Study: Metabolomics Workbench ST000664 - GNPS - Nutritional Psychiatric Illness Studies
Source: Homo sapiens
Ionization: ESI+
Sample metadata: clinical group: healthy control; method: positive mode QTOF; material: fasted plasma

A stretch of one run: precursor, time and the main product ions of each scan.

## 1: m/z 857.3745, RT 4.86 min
m/z & Height \\
237.0831 & 100 \\
195.0358 & 23 \\
116.9697 & 2 \\
597.4891 & 2 \\
643.3014 & 2 \\
643.2744 & 1 \\

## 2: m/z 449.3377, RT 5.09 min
m/z & Height \\
59.0627 & 100 \\
431.3965 & 40 \\
195.0320 & 9 \\
116.9686 & 8 \\
429.3919 & 8 \\
432.3904 & 5 \\
431.4371 & 5 \\
165.0991 & 3 \\
255.0143 & 2 \\
416.3568 & 2 \\
387.0925 & 2 \\
254.9929 & 1 \\

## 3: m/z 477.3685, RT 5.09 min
m/z & Height \\
477.3666 & 100 \\
59.0628 & 89 \\
417.1621 & 28 \\
195.0339 & 20 \\
361.0978 & 18 \\
271.2111 & 15 \\
335.1772 & 10 \\
305.0425 & 6 \\
460.2791 & 4 \\
417.1427 & 4 \\
314.9846 & 3 \\
239.1368 & 3 \\
459.2820 & 2 \\

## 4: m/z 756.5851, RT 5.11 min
m/z & Height \\
756.5946 & 100 \\
545.5105 & 84 \\
184.0732 & 69 \\
696.3723 & 16 \\
697.4559 & 15 \\
738.4924 & 9 \\
698.5167 & 9 \\
571.3853 & 8 \\
257.2278 & 7 \\
149.1306 & 7 \\
123.1219 & 5 \\
217.1927 & 5 \\
95.0853 & 4 \\
135.1213 & 4 \\
163.1545 & 3 \\
121.0992 & 3 \\

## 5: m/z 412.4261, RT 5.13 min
m/z & Height \\
59.0621 & 100 \\
412.4260 & 66 \\
293.0043 & 43 \\
232.9799 & 42 \\
218.0195 & 31 \\
352.0377 & 31 \\
217.0231 & 11 \\
311.0239 & 10 \\
250.9925 & 9 \\
395.3400 & 7 \\
100.1133 & 5 \\
149.0194 & 2 \\

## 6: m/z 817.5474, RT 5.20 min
m/z & Height \\
817.5522 & 100 \\
688.3939 & 48 \\
632.3317 & 21 \\
744.4583 & 17 \\
219.1734 & 13 \\
576.2707 & 13 \\
759.5737 & 11 \\
713.4872 & 8 \\
163.1120 & 7 \\
697.5190 & 6 \\
800.5230 & 6 \\
503.2981 & 5 \\
757.5331 & 5 \\
526.2863 & 5 \\
470.2253 & 4 \\
638.4443 & 3 \\
195.0346 & 3 \\
184.0724 & 3 \\

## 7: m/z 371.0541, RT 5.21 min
m/z & Height \\
371.0563 & 100 \\
195.0354 & 83 \\
116.9673 & 32 \\
311.0051 & 21 \\
329.0059 & 19 \\
268.9499 & 9 \\
59.0628 & 8 \\
232.9816 & 8 \\
293.0002 & 6 \\
268.2646 & 4 \\
353.0471 & 3 \\
268.9356 & 2 \\
178.0287 & 2 \\
147.0661 & 1 \\
129.0565 & 1 \\
101.0582 & 1 \\
134.9820 & 1 \\
130.9849 & 1 \\

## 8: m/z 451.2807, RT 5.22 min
m/z & Height \\
390.9715 & 100 \\
59.0635 & 54 \\
434.3408 & 40 \\
434.3118 & 26 \\
416.3524 & 17 \\
304.8503 & 15 \\
71.0898 & 5 \\

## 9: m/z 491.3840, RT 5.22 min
m/z & Height \\
491.3811 & 100 \\
59.0628 & 67 \\
195.0428 & 5 \\

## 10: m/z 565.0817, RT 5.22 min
m/z & Height \\
371.0530 & 100 \\
195.0376 & 23 \\
329.0085 & 12 \\
565.0850 & 7 \\
310.9978 & 3 \\
353.0462 & 3 \\
295.0064 & 3 \\
268.9453 & 3 \\
116.9685 & 2 \\
310.9860 & 1 \\

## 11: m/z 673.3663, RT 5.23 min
m/z & Height \\
184.0664 & 100 \\
195.0375 & 12 \\

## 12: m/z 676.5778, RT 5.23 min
m/z & Height \\
184.0736 & 100 \\
185.0767 & 26 \\
658.5356 & 5 \\
125.0002 & 4 \\
86.0975 & 2 \\
674.3707 & 1 \\

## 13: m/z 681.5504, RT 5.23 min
m/z & Height \\
681.5498 & 100 \\
622.4803 & 36 \\
498.4864 & 20 \\
621.3171 & 16 \\
639.3204 & 10 \\
59.0632 & 9 \\
468.4763 & 6 \\
664.4431 & 5 \\
664.4699 & 4 \\
184.0769 & 4 \\
603.0329 & 4 \\
331.1320 & 3 \\
509.1797 & 2 \\
60.0642 & 2 \\
583.2590 & 2 \\
622.5031 & 2 \\
433.1523 & 2 \\
185.0768 & 1 \\

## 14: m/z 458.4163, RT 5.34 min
m/z & Height \\
458.4206 & 100 \\
325.3087 & 16 \\
174.1482 & 12 \\
441.3984 & 5 \\
156.1358 & 2 \\
129.0586 & 2 \\
156.1406 & 1 \\
125.0620 & 1 \\
98.0980 & 1 \\
71.0842 & 1 \\

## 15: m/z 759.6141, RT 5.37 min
m/z & Height \\
701.5605 & 100 \\
184.0735 & 31 \\
759.6076 & 17 \\
683.5518 & 1 \\

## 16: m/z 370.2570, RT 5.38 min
m/z & Height \\
370.2599 & 100 \\
162.9471 & 29 \\
361.2518 & 27 \\
262.2530 & 18 \\
180.9570 & 5 \\
118.9205 & 5 \\
222.0228 & 4 \\
353.3453 & 3 \\
136.9311 & 3 \\
104.1080 & 2 \\
240.0282 & 2 \\
184.0716 & 2 \\
355.2560 & 1 \\
272.2308 & 1 \\
294.2149 & 1 \\
264.2709 & 1 \\
86.0967 & 1 \\
355.2396 & 1 \\

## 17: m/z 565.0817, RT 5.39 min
m/z & Height \\
371.0551 & 100 \\
195.0355 & 25 \\
329.0092 & 12 \\
565.0836 & 10 \\
311.0002 & 5 \\
353.0441 & 4 \\
116.9673 & 4 \\
467.7818 & 2 \\
268.9472 & 2 \\
159.0185 & 1 \\

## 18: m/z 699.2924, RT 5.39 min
m/z & Height \\
184.0751 & 100 \\
697.5229 & 78 \\
675.5717 & 42 \\
253.0914 & 30 \\
515.4787 & 24 \\
482.9404 & 24 \\
640.4719 & 16 \\
146.9817 & 10 \\
664.4660 & 7 \\
195.0308 & 6 \\

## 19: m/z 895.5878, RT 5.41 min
m/z & Height \\
701.5605 & 100 \\
184.0735 & 21 \\
895.5917 & 20 \\

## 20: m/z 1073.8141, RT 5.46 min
m/z & Height \\
723.5436 & 100 \\
1073.8198 & 55 \\
664.4623 & 18 \\
540.4689 & 6 \\
724.5378 & 4 \\
1011.4988 & 3 \\
724.5754 & 3 \\
701.5859 & 2 \\
1011.4371 & 2 \\
951.4278 & 2 \\
721.2260 & 1 \\
583.2494 & 1 \\

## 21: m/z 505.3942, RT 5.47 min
m/z & Height \\
505.3987 & 100 \\
59.0627 & 40 \\
445.3690 & 19 \\
463.3768 & 6 \\
195.0342 & 4 \\
259.1718 & 2 \\
447.3895 & 2 \\
417.3720 & 2 \\
488.3275 & 2 \\
403.3732 & 2 \\
147.1152 & 1 \\
60.0477 & 1 \\

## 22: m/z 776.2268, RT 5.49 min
m/z & Height \\
776.2335 & 100 \\
355.0718 & 39 \\
371.1024 & 35 \\
445.1214 & 20 \\
429.0903 & 19 \\
281.0526 & 15 \\
503.1090 & 14 \\
341.0202 & 13 \\
741.1960 & 12 \\
184.0727 & 8 \\
519.1409 & 7 \\
297.0850 & 6 \\
266.9983 & 6 \\
223.0647 & 5 \\
717.4372 & 4 \\
389.1151 & 4 \\
723.5417 & 3 \\
359.0291 & 3 \\

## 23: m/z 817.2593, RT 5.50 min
m/z & Height \\
817.2585 & 100 \\
59.0623 & 10 \\
723.5442 & 3 \\
564.3485 & 3 \\
219.1757 & 3 \\
758.5789 & 3 \\
688.3890 & 2 \\
757.5022 & 2 \\
371.0518 & 2 \\
759.5724 & 2 \\
724.5407 & 1 \\
632.3453 & 1 \\
786.0379 & 1 \\
744.4818 & 1 \\
195.0359 & 1 \\
623.0445 & 1 \\
758.5617 & 1 \\
605.0323 & 1 \\

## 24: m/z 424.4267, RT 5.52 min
m/z & Height \\
59.0621 & 100 \\
424.4274 & 53 \\
364.2600 & 12 \\
239.1475 & 9 \\
407.3380 & 5 \\
407.2680 & 5 \\
364.1984 & 4 \\
162.9478 & 3 \\
364.7662 & 3 \\
250.2543 & 3 \\
355.2503 & 3 \\
394.2986 & 2 \\
133.0791 & 2 \\
149.0234 & 2 \\
407.3798 & 2 \\
89.0592 & 2 \\
230.2473 & 2 \\
152.9991 & 2 \\

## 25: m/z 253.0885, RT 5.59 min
m/z & Height \\
195.0372 & 100 \\
116.9685 & 70 \\
59.0633 & 41 \\
253.0921 & 9 \\
134.9788 & 6 \\
152.9894 & 3 \\
88.9385 & 3 \\
114.9532 & 2 \\

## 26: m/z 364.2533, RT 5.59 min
m/z & Height \\
364.2566 & 100 \\
355.2550 & 47 \\
162.9452 & 36 \\
184.0703 & 15 \\
180.9636 & 14 \\
104.1089 & 13 \\
347.2284 & 11 \\
347.2547 & 11 \\
170.1324 & 9 \\
250.2496 & 4 \\
250.2646 & 2 \\
86.1022 & 1 \\
79.0513 & 1 \\

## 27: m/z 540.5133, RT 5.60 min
m/z & Height \\
327.2038 & 100 \\
195.0390 & 75 \\
133.0869 & 68 \\
59.0622 & 51 \\
89.0644 & 49 \\
177.1159 & 45 \\
464.4493 & 43 \\
327.1892 & 18 \\
523.3992 & 9 \\
346.3361 & 7 \\

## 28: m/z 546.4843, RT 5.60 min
m/z & Height \\
546.4843 & 100 \\
100.1129 & 73 \\
195.0314 & 5 \\
175.0219 & 2 \\

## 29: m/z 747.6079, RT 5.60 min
m/z & Height \\
689.5579 & 100 \\
184.0729 & 50 \\
747.6002 & 48 \\
671.5346 & 2 \\
729.6069 & 2 \\
729.5741 & 1 \\
124.9996 & 1 \\

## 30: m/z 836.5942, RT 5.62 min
m/z & Height \\
778.5360 & 100 \\
184.0743 & 12 \\
651.5281 & 11 \\
833.8739 & 3 \\
784.5461 & 2 \\
600.5067 & 1 \\
776.5201 & 1 \\
429.3719 & 1 \\

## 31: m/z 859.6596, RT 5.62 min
m/z & Height \\
859.6640 & 100 \\
184.0751 & 11 \\
413.2668 & 3 \\
625.5128 & 3 \\
799.5443 & 2 \\
59.0631 & 2 \\
801.6066 & 2 \\
801.6585 & 2 \\
469.3500 & 2 \\
283.0241 & 1 \\
841.6537 & 1 \\
801.5067 & 1 \\
714.5109 & 1 \\
712.5619 & 1 \\
577.5270 & 1 \\
712.5291 & 1 \\

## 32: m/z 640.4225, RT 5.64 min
m/z & Height \\
195.0355 & 100 \\
623.3143 & 51 \\
165.0909 & 24 \\
429.3745 & 18 \\
338.3517 & 14 \\
511.1881 & 12 \\
640.4138 & 10 \\
116.9613 & 6 \\
567.2734 & 2 \\

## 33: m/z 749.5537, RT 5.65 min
m/z & Height \\
749.5524 & 100 \\
690.4833 & 17 \\
566.4899 & 15 \\
184.0742 & 6 \\
691.5710 & 4 \\
691.5386 & 2 \\
185.0766 & 2 \\
711.5367 & 1 \\
429.3684 & 1 \\
747.1417 & 1 \\
713.5070 & 1 \\
186.0786 & 1 \\
690.5512 & 1 \\
690.5764 & 1 \\

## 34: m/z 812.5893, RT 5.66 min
m/z & Height \\
754.5379 & 100 \\
812.5984 & 27 \\
184.0732 & 13 \\
627.5333 & 5 \\
752.5225 & 1 \\

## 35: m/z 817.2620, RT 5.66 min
m/z & Height \\
817.2698 & 100 \\
759.5717 & 40 \\
59.0626 & 13 \\
754.5425 & 13 \\
219.1719 & 9 \\
371.0597 & 8 \\
752.4935 & 7 \\
184.0742 & 6 \\
429.0176 & 5 \\
752.5264 & 5 \\
730.5590 & 5 \\
195.0311 & 4 \\
179.1057 & 4 \\
693.4657 & 3 \\
688.3870 & 3 \\
604.0260 & 2 \\
146.9833 & 1 \\

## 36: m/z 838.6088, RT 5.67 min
m/z & Height \\
780.5535 & 100 \\
838.6037 & 20 \\
184.0742 & 13 \\
578.5242 & 8 \\
753.5129 & 5 \\
694.4599 & 1 \\

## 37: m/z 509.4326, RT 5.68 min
m/z & Height \\
451.3891 & 100 \\
59.0619 & 95 \\
509.4348 & 93 \\
263.2592 & 48 \\
177.0933 & 47 \\
195.0411 & 41 \\
491.4617 & 39 \\
491.4890 & 39 \\
448.9905 & 37 \\
315.1607 & 37 \\
315.2918 & 31 \\
201.1351 & 17 \\
86.0968 & 5 \\

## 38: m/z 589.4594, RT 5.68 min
m/z & Height \\
589.4571 & 100 \\
395.0699 & 28 \\
485.0692 & 24 \\
427.0195 & 9 \\
59.0627 & 8 \\
201.0508 & 5 \\
201.0397 & 2 \\

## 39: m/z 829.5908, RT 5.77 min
m/z & Height \\
184.0732 & 100 \\
730.5236 & 91 \\
646.4771 & 36 \\
730.5713 & 34 \\
769.4643 & 34 \\
219.1743 & 29 \\
806.5228 & 29 \\
451.3094 & 15 \\
806.4822 & 14 \\
806.5457 & 14 \\
770.4642 & 13 \\
710.3917 & 12 \\
770.4951 & 11 \\
644.4684 & 10 \\
624.5182 & 10 \\
601.3093 & 10 \\
600.2912 & 10 \\
812.5255 & 9 \\

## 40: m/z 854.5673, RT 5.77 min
m/z & Height \\
854.5685 & 100 \\
184.0736 & 16 \\
577.5193 & 13 \\
837.5488 & 1 \\

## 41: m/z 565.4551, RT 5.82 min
m/z & Height \\
371.0558 & 100 \\
565.4579 & 43 \\
489.3942 & 33 \\
195.0370 & 25 \\
59.0627 & 12 \\
329.0098 & 12 \\
429.3738 & 12 \\
310.9968 & 4 \\
116.9684 & 4 \\
268.9539 & 4 \\
550.4273 & 3 \\
353.0424 & 3 \\
548.4086 & 3 \\
505.4449 & 2 \\
177.0917 & 2 \\
253.0901 & 2 \\
295.0040 & 1 \\
487.4315 & 1 \\

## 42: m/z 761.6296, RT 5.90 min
m/z & Height \\
703.5740 & 100 \\
184.0729 & 31 \\
761.6257 & 12 \\
685.5632 & 1 \\

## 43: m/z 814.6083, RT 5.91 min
m/z & Height \\
756.5529 & 100 \\
814.6062 & 17 \\
184.0728 & 14 \\

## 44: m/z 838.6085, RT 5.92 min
m/z & Height \\
780.5535 & 100 \\
838.6082 & 14 \\
184.0729 & 13 \\

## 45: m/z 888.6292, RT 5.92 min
m/z & Height \\
830.5664 & 100 \\
888.6203 & 15 \\
628.5369 & 11 \\
184.0723 & 10 \\
627.5355 & 2 \\

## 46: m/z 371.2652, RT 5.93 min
m/z & Height \\
371.2655 & 100 \\
362.2602 & 40 \\
162.9462 & 33 \\
264.2711 & 24 \\
222.0170 & 8 \\
118.9191 & 8 \\
184.0719 & 7 \\
195.0386 & 6 \\
240.0310 & 4 \\
136.9319 & 4 \\
180.9595 & 3 \\
236.2451 & 3 \\
91.0515 & 3 \\
239.1425 & 3 \\
252.1444 & 2 \\
232.9852 & 2 \\
353.2665 & 2 \\
116.9683 & 2 \\

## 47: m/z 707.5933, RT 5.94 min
m/z & Height \\
707.5851 & 100 \\
184.0724 & 19 \\
186.0778 & 14 \\
185.0769 & 12 \\
187.0797 & 4 \\
689.5810 & 2 \\
188.0813 & 1 \\
705.3284 & 1 \\
86.0964 & 1 \\
127.0076 & 1 \\
124.9995 & 1 \\

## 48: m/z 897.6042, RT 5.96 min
m/z & Height \\
703.5753 & 100 \\
184.0733 & 20 \\
897.6002 & 18 \\
685.5637 & 1 \\

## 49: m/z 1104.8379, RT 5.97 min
m/z & Height \\
703.5738 & 100 \\
725.5539 & 72 \\
1104.8337 & 71 \\
726.5565 & 53 \\
704.5786 & 41 \\
184.0729 & 22 \\
666.4774 & 16 \\
802.5284 & 13 \\
780.5483 & 8 \\
667.5032 & 7 \\
782.5532 & 6 \\
543.4987 & 6 \\
542.4944 & 5 \\
619.4783 & 5 \\
803.5531 & 4 \\
781.5657 & 4 \\
1027.7820 & 4 \\
806.5565 & 3 \\

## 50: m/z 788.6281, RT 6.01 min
m/z & Height \\
788.6240 & 100 \\
184.0730 & 22 \\
647.5012 & 20 \\
603.5317 & 20 \\
730.5381 & 9 \\
770.6152 & 1 \\
361.2737 & 1 \\
599.5023 & 1 \\

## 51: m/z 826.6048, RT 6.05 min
m/z & Height \\
768.5524 & 100 \\
826.5970 & 81 \\
184.0742 & 16 \\
627.5351 & 8 \\
782.5688 & 4 \\
808.5997 & 1 \\
808.5747 & 1 \\
341.3070 & 1 \\

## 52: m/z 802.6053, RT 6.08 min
m/z & Height \\
744.5532 & 100 \\
184.0732 & 15 \\
743.4622 & 8 \\
619.4675 & 7 \\
219.1747 & 5 \\
220.1779 & 2 \\
785.5306 & 1 \\

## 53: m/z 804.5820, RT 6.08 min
m/z & Height \\
745.4785 & 100 \\
621.4853 & 80 \\
599.5030 & 14 \\
746.5633 & 12 \\
184.0737 & 9 \\
146.9818 & 6 \\

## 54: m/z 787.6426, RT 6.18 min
m/z & Height \\
729.5892 & 100 \\
184.0730 & 38 \\
727.5756 & 5 \\
728.4839 & 3 \\
185.0771 & 3 \\
785.0366 & 2 \\
770.5906 & 2 \\
711.5620 & 2 \\
727.2558 & 2 \\
186.0790 & 2 \\
478.3279 & 1 \\
746.5414 & 1 \\
734.5651 & 1 \\
658.9305 & 1 \\
784.5417 & 1 \\
733.5658 & 1 \\

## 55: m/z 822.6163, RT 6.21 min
m/z & Height \\
764.5587 & 100 \\
184.0733 & 88 \\
763.4695 & 3 \\

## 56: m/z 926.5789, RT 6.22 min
m/z & Height \\
732.5527 & 100 \\
926.5816 & 24 \\
184.0729 & 10 \\

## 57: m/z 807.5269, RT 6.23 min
m/z & Height \\
184.0737 & 100 \\
185.0765 & 41 \\
804.9799 & 17 \\
125.0006 & 8 \\
86.0983 & 3 \\
496.3405 & 3 \\
497.3435 & 2 \\
624.5045 & 2 \\
551.3304 & 2 \\

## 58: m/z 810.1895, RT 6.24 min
m/z & Height \\
184.0737 & 100 \\
185.0768 & 26 \\
186.0786 & 12 \\
807.5759 & 10 \\
125.0002 & 4 \\
806.5676 & 2 \\
187.0800 & 2 \\
86.0975 & 2 \\
794.5663 & 2 \\
795.5598 & 2 \\

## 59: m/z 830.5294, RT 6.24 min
m/z & Height \\
771.4866 & 100 \\
647.4951 & 90 \\
772.5726 & 26 \\
184.0736 & 24 \\
770.4830 & 12 \\
645.4833 & 11 \\
625.5153 & 11 \\
770.5076 & 11 \\
646.4890 & 11 \\
828.5502 & 9 \\
806.5615 & 7 \\
624.5232 & 4 \\
146.9813 & 4 \\

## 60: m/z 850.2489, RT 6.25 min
m/z & Height \\
850.2491 & 100 \\
355.0725 & 40 \\
371.1040 & 35 \\
445.1176 & 19 \\
815.2178 & 18 \\
429.0876 & 15 \\
281.0522 & 13 \\
341.0214 & 9 \\
184.0734 & 8 \\
267.0026 & 6 \\
647.5085 & 6 \\
503.1044 & 5 \\
577.1241 & 5 \\
792.5831 & 5 \\
297.0829 & 4 \\
285.0125 & 3 \\
223.0611 & 3 \\
519.1462 & 3 \\
